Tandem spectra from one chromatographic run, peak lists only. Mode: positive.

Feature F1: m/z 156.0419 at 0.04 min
72.9378 43,
74.0971 18,
90.9482 15,
108.9583 6,
113.9639 59,
114.9643 3,
115.9641 5,
130.0627 11,
131.9743 36,
156.0420 100

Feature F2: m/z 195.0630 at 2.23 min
51.0784 4,
58.0659 27,
76.0961 4,
84.9601 5,
113.9634 7,
116.9681 7,
135.0441 100,
136.0474 18,
171.9355 6

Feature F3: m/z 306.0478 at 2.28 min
63.9438 5,
125.0163 6,
258.0443 17,
291.0243 10,
306.0472 100

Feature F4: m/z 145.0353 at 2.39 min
84.9602 11,
97.0079 8,
102.9706 2,
121.9663 3,
122.0194 100,
128.0493 2,
145.0352 4

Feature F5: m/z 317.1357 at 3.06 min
55.8965 4,
81.0707 5,
86.0969 5,
95.0857 7,
130.0649 4,
253.1938 7,
271.2024 6,
299.2003 11,
317.1353 100

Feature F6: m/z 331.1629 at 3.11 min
105.0704 4,
121.1016 5,
145.1006 5,
183.0179 4,
206.0777 5,
221.1322 4,
285.1863 5,
295.2053 7,
313.2146 8,
331.1622 100

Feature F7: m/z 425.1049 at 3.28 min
58.0402 3,
79.8872 4,
236.0598 21,
254.0699 97,
272.0814 10,
343.1337 25,
361.1435 100,
362.1468 6,
379.1543 49,
384.1584 5

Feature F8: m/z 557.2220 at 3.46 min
55.9130 8,
56.9942 7,
235.8301 7,
277.1147 18,
292.8208 8,
303.0953 9,
325.9665 10,
409.7757 9,
451.1592 18,
557.2227 100

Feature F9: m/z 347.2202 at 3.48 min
95.0860 10,
145.1027 6,
159.1165 7,
230.1542 8,
283.2059 7,
311.2001 12,
312.9377 6,
329.1751 7,
329.2114 13,
347.2195 100

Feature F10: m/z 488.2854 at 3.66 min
110.0715 8,
178.0973 26,
180.1017 3,
184.1081 8,
196.1079 100,
197.1117 3,
488.2874 21

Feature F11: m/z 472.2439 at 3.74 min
124.0758 6,
168.0650 5,
180.1018 100,
181.1049 4,
303.1701 23,
347.1595 24,
472.2448 2

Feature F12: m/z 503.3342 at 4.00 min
56.8922 4,
68.9278 4,
143.0854 4,
259.8141 5,
363.0055 5,
394.9201 5,
436.2742 5,
485.2869 10,
503.3310 100

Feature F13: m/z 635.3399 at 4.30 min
140.0682 18,
148.0735 19,
202.0837 46,
203.2222 3,
204.0637 16,
206.0781 17,
267.0437 3,
327.1679 17,
331.1626 100,
332.1642 5

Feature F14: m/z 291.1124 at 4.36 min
289.0969 100,
291.1125 84

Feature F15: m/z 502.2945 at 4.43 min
52.0294 4,
97.0219 4,
119.0263 4,
131.9248 4,
161.0790 4,
256.0046 5,
293.2564 5,
502.2937 100

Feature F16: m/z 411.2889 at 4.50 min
81.0705 19,
95.0859 25,
107.0858 16,
145.1014 19,
147.1164 15,
157.1016 18,
159.1167 24,
211.1482 21,
393.2780 18,
411.2871 100

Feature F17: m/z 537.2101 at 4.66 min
125.9354 9,
142.9380 17,
216.7565 5,
238.7742 5,
403.9343 6,
537.2102 100

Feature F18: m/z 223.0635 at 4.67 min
56.9657 9,
91.0576 14,
100.0750 7,
151.9661 7,
188.8532 10,
199.9967 10,
207.0324 13,
223.0633 100

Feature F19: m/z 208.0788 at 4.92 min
84.9602 20,
119.0849 6,
147.1166 13,
149.0590 8,
189.1628 7,
208.0791 100

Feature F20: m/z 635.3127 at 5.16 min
180.1018 8,
224.0594 18,
242.0698 8,
331.1335 14,
349.1432 100,
350.1456 8,
367.1541 43,
385.1412 8,
456.2167 9,
510.2277 16

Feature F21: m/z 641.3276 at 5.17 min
180.1021 3,
212.0657 38,
224.0656 100,
225.0687 4,
315.1676 23,
337.1493 72,
338.1537 3,
349.1486 13,
355.1617 2,
641.3306 3

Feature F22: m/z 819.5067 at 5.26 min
426.3126 3,
429.2287 18,
447.2417 100,
447.7485 4,
448.2452 11,
470.2621 5,
733.1155 3

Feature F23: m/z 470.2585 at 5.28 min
80.9485 16,
81.0707 3,
109.1014 5,
159.1173 3,
180.1020 11,
429.2312 24,
447.2412 100,
448.2468 15

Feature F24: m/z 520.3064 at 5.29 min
421.9989 7,
500.0806 6,
501.3548 6,
520.3047 100

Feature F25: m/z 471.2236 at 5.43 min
67.0550 5,
80.9484 45,
413.2690 8,
429.2337 7,
435.2477 100,
436.2514 17,
447.2406 22,
448.2462 13,
465.2529 20,
471.2296 8

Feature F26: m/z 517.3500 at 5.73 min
110.9842 3,
184.0733 5,
230.0108 4,
343.2861 4,
359.2197 6,
401.6970 4,
460.4971 5,
517.3471 100

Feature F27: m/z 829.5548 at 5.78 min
91.8961 3,
435.2481 13,
436.2517 17,
437.2630 100,
438.2669 13

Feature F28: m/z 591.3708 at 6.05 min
137.0825 6,
220.8174 5,
234.7964 6,
277.0891 94,
318.2753 6,
451.3369 6,
528.5263 7,
591.3716 100

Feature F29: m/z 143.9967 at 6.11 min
56.9656 17,
70.0132 9,
79.0184 100,
84.9602 89,
88.0236 97,
102.9706 24,
120.9650 10,
120.9812 15,
121.9663 26,
122.0194 49

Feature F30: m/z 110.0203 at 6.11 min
67.0549 9,
67.9356 3,
68.9433 4,
72.9378 4,
77.9994 3,
87.0045 100,
88.0047 9,
90.9480 4,
96.0097 19,
97.0098 12

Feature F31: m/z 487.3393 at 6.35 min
56.9168 30,
117.9217 38,
189.0528 100,
191.0557 41

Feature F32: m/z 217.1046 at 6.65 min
69.0702 6,
80.9484 18,
95.9315 6,
119.0856 7,
157.0263 7,
175.1477 6,
217.1040 100

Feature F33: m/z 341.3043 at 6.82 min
57.0343 12,
57.0706 23,
71.0861 30,
81.0704 20,
85.1017 20,
95.0858 14,
97.1018 16,
232.2504 10,
323.2730 13,
341.3081 100

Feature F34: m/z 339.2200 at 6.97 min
52.9039 2,
56.9655 6,
107.0868 2,
164.8344 2,
189.0048 4,
203.0208 3,
321.2100 37,
321.2488 4,
322.2126 4,
339.2205 100

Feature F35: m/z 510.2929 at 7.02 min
62.9823 7,
138.9764 7,
167.9791 30,
171.0522 6,
214.7985 6,
449.2382 33,
469.3295 100,
470.3370 7,
510.2947 24

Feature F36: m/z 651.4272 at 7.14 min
351.1612 10,
353.1771 29,
369.1721 6,
370.1919 3,
371.1877 100,
372.1918 9,
389.1961 2,
394.2040 6,
651.4264 4

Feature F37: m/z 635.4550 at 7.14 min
337.2045 37,
338.2089 3,
355.2153 100,
356.2182 9,
373.2256 18,
378.2312 7,
635.4546 9

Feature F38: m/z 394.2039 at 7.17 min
81.0705 6,
98.9846 6,
155.0106 23,
197.9138 5,
351.1609 19,
353.1758 24,
369.2507 5,
371.1879 100,
372.1894 12,
394.2045 9

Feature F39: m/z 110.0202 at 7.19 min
67.0549 7,
69.0706 4,
72.9376 4,
77.9992 5,
86.0071 4,
87.0046 100,
88.0047 17,
90.9482 3,
96.0097 19,
97.0099 15

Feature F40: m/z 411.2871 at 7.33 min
53.9189 3,
130.1646 4,
181.1489 4,
181.1761 4,
259.1667 18,
290.9821 4,
327.2301 12,
411.2842 100

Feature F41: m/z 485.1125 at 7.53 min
55.2191 4,
62.3542 5,
65.5448 4,
74.0005 5,
74.5124 4,
82.2015 5,
107.3769 5,
120.5668 5,
127.2504 5,
485.1120 100

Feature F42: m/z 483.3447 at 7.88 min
191.1058 10,
198.2323 9,
383.2922 100,
465.3335 11

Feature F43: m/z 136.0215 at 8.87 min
91.0546 4,
94.9002 4,
95.0608 6,
107.0858 6,
109.0763 7,
136.0215 100

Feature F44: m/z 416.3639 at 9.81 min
51.9618 6,
53.0456 5,
135.1730 8,
150.0672 13,
151.0755 100,
160.8423 7,
191.1068 20,
263.1359 7,
416.3643 51

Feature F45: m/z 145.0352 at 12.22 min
84.9602 14,
97.0080 9,
102.9707 4,
121.9663 13,
122.0194 100,
145.0353 5

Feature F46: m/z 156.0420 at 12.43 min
72.9378 67,
74.0971 7,
90.9482 27,
108.9585 9,
113.9639 100,
114.9670 7,
115.9642 7,
130.0631 5,
131.9743 63,
156.0421 52

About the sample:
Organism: Rattus norvegicus
Acquired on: Q Exactive
This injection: extract: methanol-water methanol-water (1:1); latitude and longitude as deposited: 42.06 N, 87.67 W; treatment: control diet; sleep: ad libitum; time: time point 3; material: feces; method: C18 reverse phase, positive mode, Q Exactive; strain: Sprague Dawley
Study: ONR Primary - Stool and Plasma
Accession: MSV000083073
